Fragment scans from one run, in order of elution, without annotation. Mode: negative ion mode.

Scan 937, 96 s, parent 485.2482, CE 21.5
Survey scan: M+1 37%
mass:485.248, intensity:999
mass:163.033, intensity:793
mass:467.237, intensity:166
mass:53.918, intensity:54
mass:451.261, intensity:38
mass:337.184, intensity:35

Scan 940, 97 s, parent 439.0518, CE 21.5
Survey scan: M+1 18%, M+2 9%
mass:325.059, intensity:999
mass:163.033, intensity:841
mass:112.984, intensity:582
mass:68.994, intensity:47
mass:315.234, intensity:44
mass:76.044, intensity:40

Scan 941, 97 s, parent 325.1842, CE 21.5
mass:162.025, intensity:999
mass:325.184, intensity:809
mass:163.033, intensity:514
mass:307.221, intensity:151

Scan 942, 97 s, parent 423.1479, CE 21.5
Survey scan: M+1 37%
mass:423.148, intensity:999
mass:163.033, intensity:261
mass:405.138, intensity:218
mass:82.960, intensity:116
mass:116.927, intensity:95
mass:80.964, intensity:85
mass:419.115, intensity:71
mass:112.984, intensity:52
mass:295.064, intensity:50
mass:115.919, intensity:30
mass:133.929, intensity:24
mass:119.929, intensity:23
mass:246.128, intensity:22
mass:162.025, intensity:22

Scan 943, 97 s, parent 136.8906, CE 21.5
mass:136.891, intensity:999
mass:93.033, intensity:373

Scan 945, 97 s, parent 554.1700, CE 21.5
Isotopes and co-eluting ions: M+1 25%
mass:158.974, intensity:999
mass:115.919, intensity:317
mass:100.932, intensity:121

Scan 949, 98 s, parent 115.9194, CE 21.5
mass:115.919, intensity:999
mass:99.924, intensity:120

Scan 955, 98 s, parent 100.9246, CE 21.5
mass:100.932, intensity:999
mass:100.925, intensity:310
mass:99.924, intensity:292
mass:100.963, intensity:6
mass:100.898, intensity:5

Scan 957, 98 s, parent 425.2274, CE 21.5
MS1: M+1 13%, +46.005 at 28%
mass:163.033, intensity:999
mass:425.228, intensity:111
mass:261.951, intensity:71

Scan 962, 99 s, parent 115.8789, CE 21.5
mass:99.924, intensity:999
mass:115.879, intensity:61

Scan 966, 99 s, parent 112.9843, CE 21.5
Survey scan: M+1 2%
mass:68.994, intensity:999
mass:112.984, intensity:101

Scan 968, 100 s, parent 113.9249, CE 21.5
mass:113.925, intensity:999
mass:68.994, intensity:147
mass:69.998, intensity:144
mass:97.930, intensity:120

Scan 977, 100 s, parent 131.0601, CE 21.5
mass:131.060, intensity:999
mass:113.925, intensity:845
mass:99.924, intensity:369
mass:87.044, intensity:131
mass:85.064, intensity:67
mass:98.938, intensity:50

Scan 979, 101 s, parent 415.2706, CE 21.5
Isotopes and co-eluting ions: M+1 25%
mass:71.052, intensity:999
mass:102.055, intensity:829
mass:163.033, intensity:771
mass:112.984, intensity:692
mass:71.056, intensity:510
mass:71.060, intensity:383
mass:90.912, intensity:234

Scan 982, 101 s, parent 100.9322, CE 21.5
mass:100.932, intensity:999
mass:83.929, intensity:5

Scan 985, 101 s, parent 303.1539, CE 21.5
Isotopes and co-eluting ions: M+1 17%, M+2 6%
mass:303.154, intensity:999
mass:163.033, intensity:694
mass:275.159, intensity:379
mass:162.024, intensity:90
mass:147.055, intensity:87
mass:200.858, intensity:64
mass:115.919, intensity:38
mass:199.851, intensity:31
mass:99.924, intensity:31
mass:144.922, intensity:28

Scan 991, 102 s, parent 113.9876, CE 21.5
mass:68.994, intensity:999
mass:69.998, intensity:769
mass:97.930, intensity:714
mass:113.988, intensity:158

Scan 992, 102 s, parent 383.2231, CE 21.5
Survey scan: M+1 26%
mass:383.223, intensity:999
mass:163.033, intensity:16
mass:213.973, intensity:7
mass:135.133, intensity:6
mass:166.218, intensity:6
mass:124.158, intensity:6
mass:333.798, intensity:6
mass:120.866, intensity:5

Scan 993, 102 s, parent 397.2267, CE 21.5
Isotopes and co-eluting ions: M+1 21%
mass:397.227, intensity:999
mass:163.033, intensity:421
mass:147.055, intensity:79
mass:295.127, intensity:27
mass:162.025, intensity:24
mass:311.123, intensity:18

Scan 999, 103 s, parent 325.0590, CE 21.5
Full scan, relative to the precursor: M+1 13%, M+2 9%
mass:325.059, intensity:999
mass:162.025, intensity:278
mass:163.032, intensity:129
mass:307.224, intensity:57

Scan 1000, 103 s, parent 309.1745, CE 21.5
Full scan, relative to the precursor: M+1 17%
mass:309.174, intensity:999
mass:265.217, intensity:93
mass:291.196, intensity:23
mass:209.119, intensity:6
mass:99.007, intensity:6

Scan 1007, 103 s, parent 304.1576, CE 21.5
mass:304.157, intensity:999
mass:276.162, intensity:347
mass:163.033, intensity:323
mass:164.036, intensity:252
mass:200.858, intensity:226
mass:144.922, intensity:116
mass:199.850, intensity:106
mass:115.919, intensity:104
mass:99.924, intensity:68
mass:116.927, intensity:62
mass:100.932, intensity:47
mass:162.025, intensity:42
mass:147.055, intensity:37
mass:148.059, intensity:33
mass:145.931, intensity:20
mass:201.858, intensity:17
mass:242.173, intensity:17
mass:264.044, intensity:15

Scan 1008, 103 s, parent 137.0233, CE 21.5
mass:137.023, intensity:999
mass:93.033, intensity:821
mass:92.011, intensity:42

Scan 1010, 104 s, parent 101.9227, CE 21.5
mass:99.924, intensity:999
mass:101.923, intensity:334

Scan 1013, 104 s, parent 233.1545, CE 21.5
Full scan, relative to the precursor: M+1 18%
mass:233.154, intensity:999
mass:70.063, intensity:17

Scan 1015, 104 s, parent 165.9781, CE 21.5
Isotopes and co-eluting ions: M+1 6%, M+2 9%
mass:165.978, intensity:999
mass:134.006, intensity:10
mass:71.079, intensity:8
mass:57.974, intensity:7
mass:71.075, intensity:5

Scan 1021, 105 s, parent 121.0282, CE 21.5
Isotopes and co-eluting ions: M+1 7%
mass:121.028, intensity:999
mass:70.879, intensity:69

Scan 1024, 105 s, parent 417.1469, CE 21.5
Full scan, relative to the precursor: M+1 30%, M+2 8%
mass:112.984, intensity:999
mass:69.038, intensity:481
mass:246.964, intensity:200
mass:68.994, intensity:85
mass:69.043, intensity:78
mass:199.850, intensity:46

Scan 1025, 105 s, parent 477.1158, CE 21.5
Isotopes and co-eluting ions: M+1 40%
mass:163.033, intensity:999
mass:158.975, intensity:237
mass:115.919, intensity:118
mass:100.932, intensity:65

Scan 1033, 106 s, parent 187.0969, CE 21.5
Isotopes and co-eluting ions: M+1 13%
mass:187.097, intensity:999
mass:125.096, intensity:398
mass:159.893, intensity:85
mass:158.892, intensity:77
mass:143.898, intensity:71
mass:113.925, intensity:68
mass:142.897, intensity:46
mass:99.924, intensity:46
mass:98.938, intensity:43
mass:116.927, intensity:40
mass:115.920, intensity:36
mass:141.127, intensity:36
mass:142.929, intensity:32
mass:126.099, intensity:32
mass:125.059, intensity:23

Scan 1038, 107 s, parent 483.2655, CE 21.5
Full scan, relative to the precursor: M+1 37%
mass:351.197, intensity:999
mass:163.033, intensity:584
mass:131.060, intensity:305
mass:162.025, intensity:61
mass:112.984, intensity:42

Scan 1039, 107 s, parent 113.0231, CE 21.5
mass:68.994, intensity:999

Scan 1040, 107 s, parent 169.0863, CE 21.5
mass:125.096, intensity:999
mass:169.086, intensity:438
mass:125.060, intensity:82
mass:71.049, intensity:67
mass:97.064, intensity:53
mass:69.081, intensity:51
mass:123.079, intensity:43

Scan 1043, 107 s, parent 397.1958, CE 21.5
mass:163.033, intensity:999
mass:147.055, intensity:220
mass:295.128, intensity:105
mass:162.025, intensity:67
mass:311.124, intensity:55
mass:247.091, intensity:50
mass:71.055, intensity:43

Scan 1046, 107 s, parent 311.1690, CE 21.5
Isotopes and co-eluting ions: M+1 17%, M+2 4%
mass:311.169, intensity:999
mass:183.013, intensity:6

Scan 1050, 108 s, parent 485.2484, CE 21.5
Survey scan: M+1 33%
mass:485.246, intensity:999
mass:163.033, intensity:844
mass:467.236, intensity:140
mass:53.917, intensity:64
mass:337.184, intensity:45
mass:451.259, intensity:37

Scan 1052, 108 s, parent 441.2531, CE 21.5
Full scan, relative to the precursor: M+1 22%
mass:441.253, intensity:999
mass:293.180, intensity:220
mass:154.894, intensity:49
mass:396.157, intensity:29
mass:163.033, intensity:27
mass:349.102, intensity:21
mass:99.924, intensity:18
mass:100.932, intensity:11
mass:144.922, intensity:11
mass:291.292, intensity:11
mass:115.919, intensity:9
mass:103.009, intensity:9

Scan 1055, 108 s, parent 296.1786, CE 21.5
mass:296.180, intensity:999
mass:70.064, intensity:163
mass:278.220, intensity:66
mass:134.893, intensity:28
mass:108.091, intensity:19
mass:106.077, intensity:15

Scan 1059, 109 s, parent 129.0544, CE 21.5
mass:99.924, intensity:999
mass:71.053, intensity:611
mass:129.054, intensity:426
mass:85.028, intensity:382
mass:84.983, intensity:275
mass:71.057, intensity:238
mass:71.060, intensity:234
mass:101.023, intensity:223
mass:116.928, intensity:210

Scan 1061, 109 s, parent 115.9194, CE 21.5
mass:115.919, intensity:999
mass:99.924, intensity:100
mass:69.548, intensity:40

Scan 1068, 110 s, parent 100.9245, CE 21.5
mass:100.932, intensity:999
mass:99.924, intensity:306
mass:100.925, intensity:273
mass:100.901, intensity:7

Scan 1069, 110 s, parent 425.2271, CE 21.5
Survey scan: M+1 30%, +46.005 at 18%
mass:163.033, intensity:999
mass:425.227, intensity:122

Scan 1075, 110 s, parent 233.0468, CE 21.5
mass:233.047, intensity:999
mass:71.053, intensity:84

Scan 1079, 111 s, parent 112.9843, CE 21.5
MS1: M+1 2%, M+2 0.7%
mass:68.994, intensity:999
mass:112.984, intensity:97

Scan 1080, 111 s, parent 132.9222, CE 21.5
mass:115.919, intensity:999
mass:132.922, intensity:180
mass:100.932, intensity:93
mass:116.919, intensity:44

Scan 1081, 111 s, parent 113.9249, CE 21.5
mass:113.925, intensity:999
mass:69.998, intensity:125
mass:68.994, intensity:119
mass:97.930, intensity:105
mass:90.001, intensity:5

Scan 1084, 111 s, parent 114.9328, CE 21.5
mass:114.933, intensity:999
mass:99.924, intensity:939
mass:97.930, intensity:96
mass:68.994, intensity:87

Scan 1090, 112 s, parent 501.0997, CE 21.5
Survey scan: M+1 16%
mass:163.033, intensity:999
mass:131.060, intensity:401
mass:337.059, intensity:289
mass:373.160, intensity:148
mass:112.984, intensity:103

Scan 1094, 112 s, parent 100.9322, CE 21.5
mass:100.932, intensity:999
mass:99.924, intensity:264
mass:100.925, intensity:260
mass:100.966, intensity:7
mass:100.902, intensity:7

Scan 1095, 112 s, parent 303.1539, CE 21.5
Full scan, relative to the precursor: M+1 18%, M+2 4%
mass:303.154, intensity:999
mass:163.033, intensity:635
mass:275.159, intensity:371
mass:147.055, intensity:98
mass:162.024, intensity:84

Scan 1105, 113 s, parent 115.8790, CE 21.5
mass:99.924, intensity:999
mass:68.975, intensity:414
mass:68.971, intensity:70
mass:115.881, intensity:51

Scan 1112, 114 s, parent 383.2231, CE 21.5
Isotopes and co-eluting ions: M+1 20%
mass:383.223, intensity:999
mass:163.032, intensity:12
mass:179.898, intensity:7
mass:177.091, intensity:7

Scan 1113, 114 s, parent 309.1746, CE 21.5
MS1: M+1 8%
mass:309.175, intensity:999
mass:265.217, intensity:79
mass:291.196, intensity:22
mass:209.154, intensity:13
mass:99.007, intensity:13
mass:171.103, intensity:10
mass:305.750, intensity:9
mass:88.873, intensity:8
mass:169.143, intensity:8
mass:56.088, intensity:7

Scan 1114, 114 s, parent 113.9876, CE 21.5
mass:68.994, intensity:999
mass:97.930, intensity:825
mass:69.998, intensity:803
mass:113.988, intensity:157

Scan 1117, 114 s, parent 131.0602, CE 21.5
mass:113.925, intensity:999
mass:131.060, intensity:915
mass:99.924, intensity:331
mass:87.044, intensity:104
mass:85.064, intensity:86
mass:98.938, intensity:46

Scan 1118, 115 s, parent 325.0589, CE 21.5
mass:325.059, intensity:999
mass:162.025, intensity:327
mass:307.221, intensity:198
mass:163.032, intensity:158
mass:183.013, intensity:66

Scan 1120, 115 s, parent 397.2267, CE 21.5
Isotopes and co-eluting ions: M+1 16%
mass:397.229, intensity:999
mass:163.033, intensity:781
mass:147.055, intensity:224
mass:295.127, intensity:107
mass:162.025, intensity:68
mass:311.123, intensity:66
mass:247.092, intensity:41
mass:101.060, intensity:37

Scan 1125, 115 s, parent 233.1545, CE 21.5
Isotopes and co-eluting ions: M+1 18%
mass:233.154, intensity:999
mass:70.062, intensity:26

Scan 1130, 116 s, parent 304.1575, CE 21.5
mass:304.157, intensity:999
mass:276.162, intensity:310
mass:163.033, intensity:301
mass:164.036, intensity:254
mass:200.858, intensity:232
mass:199.850, intensity:128
mass:115.919, intensity:113
mass:144.922, intensity:93
mass:99.924, intensity:78
mass:147.055, intensity:63
mass:116.927, intensity:62
mass:162.025, intensity:42
mass:148.058, intensity:39
mass:100.932, intensity:35
mass:242.174, intensity:29
mass:145.930, intensity:25
mass:275.159, intensity:23
mass:201.859, intensity:16

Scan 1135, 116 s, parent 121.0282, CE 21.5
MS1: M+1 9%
mass:121.028, intensity:999
mass:94.028, intensity:29
mass:100.924, intensity:16

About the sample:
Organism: Solanum lycopersicum
Mass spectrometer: Thermo Q Exactive Plus Orbitrap
Study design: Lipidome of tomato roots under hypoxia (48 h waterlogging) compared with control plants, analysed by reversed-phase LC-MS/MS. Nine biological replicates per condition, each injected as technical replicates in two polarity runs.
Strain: Moneymaker
Treatment: control (no waterlogging)
Material: roots
Extract: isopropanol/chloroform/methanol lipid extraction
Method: C30 reversed phase, negative mode
Title: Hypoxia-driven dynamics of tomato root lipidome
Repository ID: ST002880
